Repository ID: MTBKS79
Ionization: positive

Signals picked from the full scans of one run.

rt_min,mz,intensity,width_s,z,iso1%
36.88,640.286,1.1e4,71,-,-
36.88,540.592,1.1e4,47,3,87
36.91,304.646,1.0e4,47,-,-
36.91,702.473,9.5e3,24,-,-
36.94,378.039,5.4e4,37,-,-
36.94,518.306,1.2e4,9,-,-
36.94,518.316,1.2e4,15,-,-
36.94,559.363,1.1e4,66,-,-
36.94,188.021,9.7e3,34,-,-
36.97,381.035,3.2e4,33,-,-
36.97,641.270,1.6e4,32,-,-
36.97,610.210,1.3e4,111,-,-
37.00,628.194,1.0e4,56,-,-
37.03,189.015,1.4e4,40,-,-
37.03,709.496,9.8e3,23,-,-
37.06,249.206,2.3e4,30,-,-
37.06,405.196,8.9e3,25,-,-
37.10,609.291,4.2e4,67,1,32
37.10,596.392,8.7e3,8,-,-
37.13,380.038,2.0e4,25,-,-
37.23,376.042,5.5e4,49,-,-
37.23,338.341,1.6e4,10,-,-
37.23,1123.719,1.4e4,20,-,-
37.23,626.279,1.0e4,14,-,-
37.23,376.287,8.7e3,18,-,-
37.26,309.997,1.8e4,22,-,-
37.26,625.408,9.1e3,31,-,-
37.33,1118.763,1.4e4,58,-,-
37.36,405.209,1.0e4,44,-,-
37.36,376.021,8.9e3,33,-,-
37.40,236.180,1.5e4,36,-,-
37.40,726.378,1.2e4,56,-,-
37.43,188.016,2.2e4,64,-,-
37.43,338.341,1.5e4,18,-,-
37.43,469.339,8.9e3,72,-,-
37.46,541.281,3.4e4,46,-,-
37.50,117.589,1.2e4,65,-,-
37.50,480.157,9.2e3,8,-,-
37.53,308.000,2.6e4,52,-,-
37.56,518.318,2.5e4,20,-,-
